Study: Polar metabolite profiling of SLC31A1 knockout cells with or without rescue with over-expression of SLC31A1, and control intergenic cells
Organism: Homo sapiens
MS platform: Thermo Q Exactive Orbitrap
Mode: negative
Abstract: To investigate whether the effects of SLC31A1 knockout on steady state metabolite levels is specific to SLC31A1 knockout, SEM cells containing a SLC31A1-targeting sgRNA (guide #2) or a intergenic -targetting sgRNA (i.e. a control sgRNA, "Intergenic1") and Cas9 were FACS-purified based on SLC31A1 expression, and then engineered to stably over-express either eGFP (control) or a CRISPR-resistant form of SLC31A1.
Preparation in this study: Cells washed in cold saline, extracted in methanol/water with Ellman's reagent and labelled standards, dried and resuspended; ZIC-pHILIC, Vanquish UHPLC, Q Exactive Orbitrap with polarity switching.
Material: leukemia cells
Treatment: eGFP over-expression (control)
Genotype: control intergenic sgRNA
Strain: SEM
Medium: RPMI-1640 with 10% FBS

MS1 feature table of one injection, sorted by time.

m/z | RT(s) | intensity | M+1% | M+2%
239.140 | 120 | 3.1e5 | - | -
305.147 | 121 | 4.7e5 | - | -
359.169 | 121 | 2.1e6 | 18 | -
354.962 | 121 | 1.8e6 | 16 | 46
757.095 | 121 | 1.4e6 | 31 | -
272.039 | 121 | 1.1e6 | - | -
417.074 | 121 | 8.9e5 | - | -
177.092 | 121 | 8.8e5 | - | -
391.195 | 121 | 7.7e5 | 32 | -
255.114 | 121 | 7.6e5 | - | -
201.113 | 121 | 7.2e5 | - | -
167.038 | 121 | 7.0e5 | - | -
463.227 | 121 | 6.9e5 | - | -
221.082 | 121 | 6.8e5 | - | -
115.051 | 121 | 6.6e5 | - | -
117.035 | 121 | 6.6e5 | - | -
471.069 | 121 | 6.4e5 | 27 | -
227.038 | 121 | 6.3e5 | - | -
395.019 | 121 | 4.9e5 | - | -
283.191 | 121 | 4.8e5 | - | -
582.050 | 121 | 4.8e5 | - | -
153.092 | 121 | 4.6e5 | - | -
362.958 | 121 | 4.3e5 | - | -
199.134 | 121 | 4.0e5 | - | -
723.516 | 121 | 3.9e5 | - | -
834.585 | 121 | 3.3e5 | - | -
264.061 | 121 | 3.2e5 | - | -
329.233 | 121 | 3.2e5 | - | -
421.942 | 121 | 3.2e5 | - | -
579.286 | 121 | 3.1e5 | - | -
557.329 | 121 | 3.0e5 | - | -
247.054 | 121 | 3.0e5 | - | -
530.070 | 121 | 2.6e5 | - | -
333.987 | 121 | 2.6e5 | - | -
355.074 | 122 | 7.8e5 | - | -
667.191 | 122 | 6.0e5 | 46 | -
301.011 | 122 | 4.6e5 | - | -
591.944 | 123 | 2.5e6 | 30 | 16
747.039 | 123 | 1.8e6 | 36 | -
229.958 | 123 | 1.2e6 | - | -
657.134 | 123 | 1.1e6 | 29 | -
575.949 | 123 | 9.6e5 | 20 | -
318.967 | 123 | 6.2e5 | - | -
240.160 | 123 | 6.0e5 | - | -
163.113 | 123 | 5.3e5 | - | -
443.202 | 123 | 4.6e5 | - | -
300.000 | 123 | 3.1e5 | - | -
635.211 | 123 | 3.0e5 | - | -
242.052 | 123 | 3.0e5 | - | -
472.979 | 123 | 3.0e5 | - | -
137.940 | 123 | 2.6e5 | - | -
389.179 | 124 | 6.7e5 | - | -
297.055 | 124 | 6.6e5 | - | -
250.055 | 124 | 4.6e5 | - | -
344.027 | 124 | 2.2e6 | 16 | 10
80.965 | 124 | 2.1e6 | - | -
249.046 | 124 | 1.1e6 | - | -
202.145 | 124 | 9.5e5 | - | -
141.092 | 124 | 7.7e5 | - | -
232.043 | 124 | 6.5e5 | - | -
449.049 | 124 | 6.1e5 | - | -
173.118 | 124 | 5.7e5 | - | -
647.077 | 124 | 5.5e5 | 31 | -
98.025 | 124 | 5.4e5 | - | -
303.947 | 124 | 4.7e5 | - | -
379.195 | 124 | 3.9e5 | - | -
547.260 | 124 | 3.6e5 | - | -
356.169 | 124 | 3.6e5 | - | -
850.607 | 124 | 3.2e5 | - | -
345.153 | 124 | 3.1e5 | - | -
649.226 | 124 | 2.7e5 | - | -
320.071 | 124 | 2.6e5 | - | -
307.112 | 126 | 9.2e5 | - | -
465.019 | 126 | 5.5e5 | - | -
602.128 | 126 | 3.9e5 | 44 | -
489.026 | 126 | 3.9e5 | - | -
448.307 | 126 | 2.1e6 | 31 | 4
226.181 | 126 | 1.2e6 | - | -
182.038 | 126 | 1.2e6 | - | -
366.063 | 126 | 8.5e5 | 20 | -
185.118 | 126 | 6.5e5 | - | -
214.018 | 126 | 6.5e5 | - | -
692.033 | 126 | 6.4e5 | 35 | -
135.945 | 126 | 6.0e5 | - | -
213.981 | 126 | 5.9e5 | - | -
517.989 | 126 | 5.9e5 | 26 | 32
592.071 | 126 | 5.8e5 | - | -
151.113 | 126 | 5.3e5 | - | -
790.541 | 126 | 5.3e5 | - | -
198.990 | 126 | 5.1e5 | - | -
246.034 | 126 | 5.1e5 | - | -
168.984 | 126 | 4.9e5 | - | -
263.023 | 126 | 4.1e5 | - | -
147.085 | 126 | 3.9e5 | - | -
420.143 | 126 | 3.8e5 | - | -
187.134 | 126 | 3.6e5 | - | -
515.234 | 126 | 3.2e5 | - | -
278.006 | 126 | 3.1e5 | - | -
461.212 | 126 | 2.9e5 | - | -
165.979 | 126 | 2.9e5 | - | -
167.108 | 126 | 2.7e5 | - | -
272.136 | 126 | 2.7e5 | - | -
393.981 | 127 | 3.0e6 | 14 | -
413.064 | 127 | 2.0e6 | 21 | -
431.201 | 127 | 9.4e5 | 12 | -
322.073 | 127 | 6.5e5 | - | -
537.065 | 127 | 5.4e5 | - | -
438.992 | 127 | 5.0e5 | - | -
349.991 | 127 | 4.9e5 | - | -
225.008 | 127 | 4.0e5 | - | -
535.260 | 127 | 3.7e5 | - | -
263.991 | 127 | 3.2e5 | - | -
581.091 | 127 | 3.2e5 | - | -
514.285 | 127 | 2.7e5 | - | -
197.996 | 128 | 3.2e6 | - | -
171.103 | 128 | 2.4e6 | - | -
190.051 | 128 | 1.4e6 | - | -
199.993 | 128 | 1.2e6 | - | -
561.970 | 128 | 1.0e6 | - | -
231.110 | 128 | 8.1e5 | - | -
260.050 | 128 | 7.1e5 | - | -
101.072 | 128 | 6.9e5 | - | -
213.023 | 128 | 6.8e5 | - | -
188.104 | 128 | 6.5e5 | - | -
289.932 | 128 | 5.3e5 | - | -
617.257 | 128 | 5.2e5 | - | -
271.979 | 128 | 4.7e5 | - | -
547.024 | 128 | 4.5e5 | - | -
254.698 | 128 | 4.4e5 | - | -
242.022 | 128 | 4.3e5 | - | -
196.007 | 128 | 4.2e5 | - | -
399.175 | 128 | 4.2e5 | - | -
110.991 | 128 | 4.0e5 | - | -
321.001 | 128 | 4.0e5 | - | -
435.033 | 128 | 3.8e5 | - | -
159.103 | 128 | 3.5e5 | - | -
616.206 | 128 | 3.4e5 | - | -
285.126 | 128 | 3.4e5 | - | -
301.165 | 128 | 3.3e5 | - | -
297.895 | 128 | 2.9e5 | - | -
304.040 | 128 | 2.8e5 | - | -
116.934 | 128 | 2.6e5 | - | -
187.097 | 128 | 2.6e5 | - | -
612.087 | 128 | 2.6e5 | - | -
315.142 | 129 | 2.1e6 | 10 | -
347.169 | 129 | 1.2e6 | - | -
419.201 | 129 | 8.7e5 | 9 | -
492.018 | 129 | 6.2e5 | 28 | -
295.898 | 129 | 5.1e5 | - | -
283.116 | 129 | 4.0e5 | - | -
233.039 | 129 | 3.5e5 | - | -
681.044 | 129 | 3.2e5 | 22 | -
477.065 | 129 | 3.1e5 | - | -
605.257 | 129 | 3.1e5 | - | -
107.036 | 129 | 3.5e6 | - | -
132.057 | 129 | 2.7e6 | - | -
257.982 | 129 | 2.4e6 | - | -
237.124 | 129 | 1.8e6 | 15 | -
309.101 | 129 | 1.3e6 | 18 | -
387.175 | 129 | 1.2e6 | 17 | -
228.160 | 129 | 1.1e6 | - | -
487.126 | 129 | 9.8e5 | - | -
526.166 | 129 | 9.6e5 | 34 | -
109.041 | 129 | 9.3e5 | - | -
157.087 | 129 | 8.2e5 | - | -
120.057 | 129 | 7.4e5 | - | -
199.083 | 129 | 7.4e5 | - | -
443.038 | 129 | 6.8e5 | 25 | -
355.149 | 129 | 6.4e5 | - | -
241.085 | 129 | 6.3e5 | - | -
503.234 | 129 | 6.2e5 | - | -
271.116 | 129 | 5.8e5 | - | -
225.089 | 129 | 5.1e5 | - | -
183.102 | 129 | 4.9e5 | - | -
184.017 | 129 | 4.3e5 | - | -
145.087 | 129 | 4.3e5 | - | -
399.051 | 129 | 4.2e5 | - | -
232.925 | 129 | 4.1e5 | - | -
303.142 | 129 | 4.1e5 | - | -
91.030 | 129 | 4.0e5 | - | -
239.105 | 129 | 4.0e5 | - | -
281.161 | 129 | 4.0e5 | - | -
318.985 | 129 | 3.8e5 | - | -
123.056 | 129 | 3.7e5 | - | -
255.100 | 129 | 3.6e5 | - | -
232.019 | 129 | 3.6e5 | - | -
471.207 | 129 | 3.4e5 | - | -
273.976 | 129 | 3.4e5 | - | -
154.087 | 129 | 3.3e5 | - | -
138.986 | 129 | 3.3e5 | - | -
417.185 | 129 | 3.2e5 | - | -
381.092 | 129 | 2.9e5 | - | -
237.089 | 129 | 2.9e5 | - | -
199.098 | 129 | 2.9e5 | - | -
228.089 | 129 | 2.9e5 | - | -
395.968 | 130 | 2.6e6 | - | -
396.960 | 130 | 1.3e6 | 17 | -
383.057 | 130 | 4.1e5 | - | -
459.208 | 130 | 2.8e5 | - | -
489.199 | 131 | 2.4e6 | 16 | -
